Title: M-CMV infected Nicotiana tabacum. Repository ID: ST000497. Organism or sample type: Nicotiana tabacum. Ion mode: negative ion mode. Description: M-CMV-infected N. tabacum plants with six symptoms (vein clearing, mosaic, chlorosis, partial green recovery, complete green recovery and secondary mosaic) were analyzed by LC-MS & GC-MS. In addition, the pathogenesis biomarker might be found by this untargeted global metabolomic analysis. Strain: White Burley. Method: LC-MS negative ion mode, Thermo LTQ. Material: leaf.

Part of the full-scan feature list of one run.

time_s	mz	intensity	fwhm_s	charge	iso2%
149	361.1	7.0e2	5	-	-
149	349.2	4.4e3	2	1	-
149	254.4	2.0e3	20	-	-
149	397.2	1.6e3	2	-	-
149	270.2	8.0e2	6	-	-
149	518.1	5.9e2	5	-	-
149	573.2	5.4e2	3	-	-
149	178.1	5.3e2	5	-	-
149	446.1	5.0e2	5	-	-
149	438.2	4.9e2	6	-	-
150	417.3	2.6e3	3	1	-
150	435.4	5.5e2	9	-	-
150	379.2	5.4e2	14	-	-
150	111.0	1.0e3	3	-	-
150	554.2	9.3e2	2	1	-
150	586.4	9.1e2	2	1	-
150	373.1	6.5e2	4	-	-
151	521.1	4.0e3	2	1	-
151	144.2	1.7e3	26	-	-
151	317.3	6.5e2	14	-	-
151	391.1	6.1e2	6	-	-
152	416.1	1.7e3	3	-	-
152	356.1	1.7e3	3	-	-
152	389.1	1.2e3	2	-	-
152	465.4	6.1e2	3	-	-
152	483.2	5.0e2	7	-	-
153	250.5	1.6e3	17	-	-
153	567.1	1.2e3	2	-	-
153	344.3	6.3e2	2	-	-
153	439.2	5.1e2	9	-	-
153	236.9	1.3e3	5	-	-
153	539.2	6.3e2	4	-	-
154	714.3	2.2e3	2	1	-
154	361.2	1.5e3	2	1	-
154	160.4	1.3e3	3	-	-
154	433.2	1.1e3	3	-	-
154	285.1	8.5e2	7	-	-
154	789.4	6.0e2	3	1	-
154	315.1	5.9e2	17	-	-
154	377.1	5.5e2	5	-	-
154	330.2	4.8e2	8	-	-
154	125.0	4.0e3	3	-	-
154	365.2	1.5e3	3	-	-
154	357.1	1.0e3	3	-	-
154	86.1	8.1e2	14	-	-
154	280.7	6.6e2	4	-	-
154	551.1	5.3e2	8	-	-
155	220.4	1.1e3	5	-	-
155	541.4	8.0e2	5	-	-
155	219.2	1.3e3	8	-	-
155	291.1	7.5e2	5	-	-
155	479.2	6.7e2	2	-	-
155	427.4	5.4e2	3	-	-
156	403.2	2.0e3	3	1	-
156	419.2	1.3e3	2	-	-
156	405.1	3.4e3	3	1	-
157	214.2	1.6e3	4	-	-
157	553.4	7.9e2	4	1	-
157	447.1	5.2e2	12	-	-
157	331.2	5.0e2	6	-	-
157	475.4	5.0e2	3	-	-
157	830.4	7.4e2	4	-	-
157	429.3	7.2e2	5	-	-
157	473.1	5.8e2	3	-	-
158	371.1	3.4e3	2	1	-
158	351.1	6.6e2	3	-	-
159	342.2	3.1e3	2	1	15
159	523.3	2.5e3	3	1	-
159	354.8	1.8e3	3	1	-
159	363.2	8.3e2	5	-	-
159	299.2	6.1e2	3	-	-
159	269.1	2.6e3	3	-	-
159	311.1	2.1e3	2	1	-
159	859.4	1.6e3	2	1	-
159	788.1	1.5e3	3	1	-
159	250.2	1.2e3	4	-	-
159	301.1	9.1e2	8	-	-
159	853.3	8.4e2	3	-	-
159	335.2	7.8e2	6	-	-
159	463.4	5.9e2	3	-	-
159	617.3	5.1e2	4	-	-
159	84.1	5.0e2	16	-	-
160	526.1	2.0e3	3	-	-
160	350.1	6.7e2	6	-	-
160	409.2	5.5e2	4	-	-
160	220.7	1.1e3	4	-	-
160	258.4	7.5e2	4	-	-
160	349.0	5.1e2	3	-	-
161	365.1	2.1e3	3	1	-
161	481.3	1.1e3	4	1	-
161	354.4	7.5e2	5	-	-
161	359.1	7.4e2	2	-	-
161	358.2	5.5e2	4	-	-
161	341.1	1.3e3	3	-	-
161	251.1	1.1e3	4	-	-
161	275.1	7.8e2	4	-	-
161	357.2	6.7e2	5	-	-
161	563.1	6.3e2	3	-	-
161	721.2	4.9e2	2	1	-
162	431.2	1.7e3	3	1	-
162	517.1	1.6e3	2	-	-
162	465.2	1.5e3	2	-	-
162	407.2	1.0e3	2	-	-
162	619.1	1.1e3	2	-	-
162	836.4	9.4e2	3	-	-
162	414.7	6.1e2	5	-	-
162	683.3	5.5e2	5	-	-
163	475.2	9.5e2	4	1	-
163	271.1	8.1e2	3	-	-
163	228.2	6.2e2	45	-	-
163	415.2	1.5e3	3	1	-
163	495.2	1.0e3	3	-	-
163	706.5	7.6e2	2	-	-
163	353.2	6.0e2	13	-	-
163	461.3	4.9e2	16	-	-
164	937.2	1.5e3	3	-	-
164	345.2	1.0e3	4	-	-
164	317.8	6.3e2	4	-	-
164	346.3	5.4e2	3	-	-
164	417.3	1.3e3	3	-	-
164	855.4	6.8e2	2	-	-
164	661.3	6.0e2	4	-	-
165	450.1	3.1e3	2	1	-
165	517.1	1.3e3	3	-	-
165	471.1	1.2e3	5	-	-
165	389.2	1.1e3	4	-	-
165	359.2	9.0e2	3	-	-
165	341.2	8.8e2	3	-	-
165	259.0	8.4e2	8	-	-
165	368.2	7.1e2	6	-	-
165	243.1	1.7e3	3	-	-
165	403.1	9.2e2	6	1	-
165	471.5	6.9e2	5	-	-
165	535.3	6.4e2	3	-	-
165	489.3	5.9e2	4	-	-
166	586.5	1.1e3	6	-	-
166	160.2	1.1e3	7	-	-
166	347.1	3.1e3	2	1	-
166	836.3	1.5e3	2	-	-
166	837.4	1.3e3	3	1	22
166	500.9	9.9e2	2	-	-
166	190.2	6.6e2	22	-	-
166	548.2	5.9e2	9	-	-
166	581.3	5.7e2	3	-	-
166	702.2	4.9e2	3	-	-
167	670.2	4.2e3	3	1	-
167	367.2	3.2e3	4	-	-
167	683.1	2.3e3	2	1	-
167	303.1	1.6e3	2	-	-
167	405.1	1.1e3	3	-	-
167	449.2	8.5e2	4	-	-
167	521.2	7.6e2	6	1	-
167	472.3	1.8e3	3	-	-
167	111.1	1.4e3	20	-	-
167	788.1	9.2e2	2	1	-
167	314.9	7.3e2	11	-	-
167	388.3	6.2e2	8	-	-
168	549.2	4.3e3	2	1	-
168	441.0	1.0e3	2	-	-
168	395.0	5.6e2	4	-	-
168	853.3	5.6e2	3	-	-
168	460.5	5.5e2	6	-	-
168	458.3	5.0e2	4	-	-
168	706.4	4.8e2	4	-	-
168	462.5	7.6e2	4	-	-
168	706.1	7.2e2	2	1	-
168	258.5	6.5e2	5	-	-
168	594.5	5.7e2	8	-	-
169	178.4	1.6e3	4	-	-
169	467.3	8.5e2	4	-	-
169	547.2	8.5e2	8	-	-
169	535.0	7.7e2	3	-	-
169	503.0	6.2e2	4	-	-
169	539.3	6.0e2	4	-	-
169	719.3	5.0e2	3	-	-
169	515.2	1.8e3	2	1	-
169	329.1	1.4e3	3	-	-
169	293.1	9.8e2	4	-	-
169	514.5	8.7e2	4	-	-
170	203.0	1.4e3	4	-	-
170	477.3	5.3e2	15	-	-
170	250.7	1.7e3	7	-	-
170	537.1	1.0e3	4	-	-
170	425.1	9.6e2	3	-	-
170	264.9	6.5e2	8	-	-
170	463.2	4.8e2	10	-	-
171	507.2	1.4e3	3	1	-
171	258.9	7.1e2	5	-	-
171	390.1	5.3e2	8	-	-
171	247.1	1.4e3	5	-	-
171	413.1	6.3e2	6	-	-
171	272.9	5.8e2	10	-	-
172	303.2	4.0e3	2	1	-
172	472.9	2.5e3	3	-	-
172	263.1	8.9e2	5	-	-
172	300.2	6.3e2	7	-	-
172	723.5	4.9e2	4	1	-
172	819.1	3.3e3	3	-	-
172	86.4	1.3e3	6	-	-
172	836.3	9.0e2	3	-	-
172	250.1	6.8e2	6	-	-
172	272.4	5.1e2	9	-	-
173	837.1	2.9e3	2	1	-
173	90.2	2.6e3	10	-	-
173	793.5	1.2e3	2	1	24
173	409.0	9.8e2	2	-	-
173	418.2	9.2e2	4	-	-
173	670.4	7.3e2	4	-	-
173	499.2	6.4e2	5	-	-
173	281.0	6.3e2	5	-	-
173	405.3	1.3e3	3	-	-
173	371.2	1.0e3	3	-	-
173	251.1	7.7e2	3	-	-
174	893.4	3.7e3	2	1	19
174	229.1	1.6e3	3	-	-
174	450.2	1.3e3	3	-	-
174	96.2	1.3e3	13	-	-
174	299.2	1.2e3	3	-	-
174	431.3	8.6e2	5	-	-
174	446.3	8.2e2	3	-	-
174	205.1	1.2e3	2	-	-
174	333.1	8.4e2	2	-	-
174	709.4	7.7e2	5	-	-
175	342.8	2.9e3	3	-	-
175	389.3	1.9e3	4	-	-
175	329.3	1.8e3	3	-	-
175	647.3	1.1e3	2	-	-
175	708.4	1.0e3	4	-	-
175	86.0	7.3e2	5	-	-
175	717.5	5.3e2	4	-	-
175	379.3	4.3e3	2	1	-
175	493.4	2.7e3	2	1	19
175	579.2	2.0e3	3	-	-
175	415.2	1.7e3	2	-	-
175	305.3	1.4e3	2	-	-
175	442.2	1.3e3	2	1	-
175	535.3	1.3e3	3	-	-
175	378.2	1.2e3	3	-	-
175	482.1	9.2e2	2	-	-
175	586.2	7.9e2	3	-	-
175	258.1	7.7e2	5	-	-
175	359.3	7.3e2	5	-	-
175	732.3	7.0e2	4	-	-
175	504.2	6.7e2	5	-	-
175	476.1	6.7e2	1	-	-
175	500.1	5.9e2	8	1	-
175	955.5	5.0e2	3	-	-
176	363.3	2.7e3	2	1	-
176	175.2	2.5e3	2	-	-
176	580.2	1.9e3	1	-	-
176	858.1	1.4e3	2	-	-
176	373.3	1.3e3	2	1	-
176	453.2	1.3e3	2	-	-
176	953.2	1.2e3	3	-	-
176	435.2	1.1e3	2	-	-
176	643.4	1.0e3	4	-	-
176	447.2	1.0e3	5	-	-
176	272.1	8.7e2	3	-	-
176	260.3	8.5e2	5	-	-
176	451.1	8.5e2	2	-	-
176	496.5	8.2e2	3	-	-
176	361.2	7.1e2	15	-	-
176	873.3	7.0e2	2	-	-
176	433.3	7.0e2	4	-	-
176	540.6	6.3e2	4	-	-
176	861.0	6.1e2	2	-	-
176	385.2	4.2e3	3	1	-
176	841.1	3.7e3	2	1	-
176	640.0	3.2e3	2	1	-
176	467.3	2.4e3	3	-	-
176	839.0	2.3e3	2	-	-
176	642.1	2.1e3	2	-	-
176	464.2	2.1e3	2	1	-
176	439.2	1.8e3	2	-	-
176	491.2	1.7e3	2	-	-
176	347.3	1.7e3	3	-	-
176	843.1	1.6e3	2	1	-
176	238.0	1.4e3	2	-	-
176	859.0	1.3e3	2	-	-
176	693.4	1.2e3	2	1	-
176	296.1	9.8e2	3	-	-
176	870.9	8.7e2	2	-	-
176	567.2	8.0e2	3	-	-
176	454.1	6.5e2	9	-	-
176	845.1	6.5e2	3	-	-
176	441.2	6.0e2	3	-	-
176	872.8	5.9e2	3	-	-
176	762.3	5.5e2	5	-	-
176	850.6	5.2e2	5	-	-
176	536.2	2.2e3	2	-	-
176	384.2	1.5e3	3	-	-
176	383.3	1.4e3	4	-	-
176	329.9	1.3e3	2	-	-
176	332.2	1.3e3	3	-	-
176	216.2	1.2e3	2	-	-
176	298.1	1.1e3	2	-	-
176	698.3	1.1e3	3	-	-
176	513.2	1.0e3	2	-	-
176	348.3	8.8e2	1	-	-
176	518.3	8.3e2	3	-	-
176	849.1	7.9e2	3	-	-
176	498.1	7.2e2	4	-	-
176	459.3	6.2e2	7	-	-
176	646.4	5.5e2	3	-	-
176	346.0	5.2e2	3	-	-
176	534.2	5.0e2	5	-	-
176	750.3	4.9e2	3	-	-
177	322.2	1.6e3	2	-	-
177	457.3	1.3e3	2	-	-
177	373.4	8.6e2	2	-	-
177	538.4	8.1e2	3	-	-
177	887.3	7.4e2	3	-	-
177	381.3	6.6e2	8	-	-
177	522.9	6.0e2	1	-	-
177	542.1	5.6e2	2	-	-
177	733.9	4.8e2	5	-	-
177	924.0	8.9e2	3	1	-
177	565.3	8.0e2	4	-	-
177	498.7	5.9e2	5	-	-
177	316.1	5.8e2	5	-	-
178	350.6	4.3e3	3	-	-
178	351.4	3.0e3	3	-	-
178	724.3	3.0e3	2	1	-
178	144.2	1.6e3	13	-	-
178	375.2	8.7e2	3	-	-
178	749.4	5.9e2	3	-	-
178	551.3	1.6e3	2	-	-
178	593.2	1.3e3	2	1	27
178	411.2	1.1e3	4	1	-
178	647.4	8.9e2	2	1	-
178	414.5	8.3e2	4	-	-
178	659.2	6.6e2	7	-	-
178	376.3	6.4e2	4	-	-
179	377.1	1.8e3	2	-	-
179	303.2	8.0e2	5	-	-
179	728.1	6.7e2	6	-	-
179	236.7	1.4e3	8	-	-
179	519.2	1.2e3	3	-	-
179	744.2	1.1e3	2	1	-
179	427.2	9.8e2	5	-	-
179	317.4	8.7e2	3	-	-
180	366.3	2.9e3	2	1	-
180	429.1	2.4e3	2	1	-
180	893.4	2.1e3	2	-	-
180	461.2	8.5e2	2	-	-
180	793.3	8.2e2	3	-	-
180	404.3	7.7e2	9	-	-
180	752.3	3.5e3	2	1	19
180	352.2	1.2e3	2	-	-
180	353.2	8.3e2	6	-	-
181	887.5	1.7e3	3	-	-
181	340.8	1.2e3	4	-	-
181	251.0	1.1e3	10	-	-
181	767.4	1.0e3	4	-	-
181	328.9	5.8e2	7	-	-
181	714.0	4.9e2	3	-	-
181	718.3	2.1e3	2	-	-
181	178.3	1.2e3	4	-	-
182	227.2	2.3e3	4	-	-
182	205.1	1.1e3	5	-	-
182	241.2	1.0e3	11	-	-
182	192.2	9.5e2	4	-	-
182	871.5	9.1e2	3	-	-
182	272.9	8.0e2	6	-	-
182	738.3	6.1e2	5	-	-
182	280.4	5.8e2	5	-	-
182	236.1	5.7e2	3	-	-
182	477.3	5.4e2	10	-	-
182	189.0	4.2e3	2	1	-
182	191.0	3.0e3	3	-	-
182	215.1	1.9e3	3	-	-
182	621.1	1.8e3	3	-	-
182	375.2	9.9e2	3	-	-
182	397.1	9.2e2	2	-	-
182	857.4	8.7e2	6	1	-
182	370.3	6.7e2	5	-	-
182	441.2	5.8e2	4	-	-
183	90.2	2.1e3	7	-	-
183	177.1	1.7e3	19	-	-
183	193.0	1.6e3	25	-	-
183	849.5	5.1e2	5	1	-
183	403.3	2.4e3	5	-	-
183	681.0	1.9e3	3	-	-
183	357.2	1.7e3	2	-	-
183	449.2	1.1e3	8	-	-
183	420.3	7.6e2	3	-	-
184	836.4	2.0e3	3	-	-
184	368.9	9.4e2	2	-	-
184	434.3	5.6e2	9	-	-
184	473.1	5.4e2	2	-	-
184	485.3	4.0e3	2	1	-
184	413.2	1.2e3	5	-	-
184	670.3	1.1e3	3	1	-
184	429.3	1.0e3	3	-	-
184	263.2	7.7e2	3	-	-
184	372.2	7.2e2	5	-	-
184	614.2	5.8e2	4	-	-
184	325.2	5.8e2	3	-	-
184	507.3	5.2e2	2	-	-
184	666.5	5.0e2	8	-	-
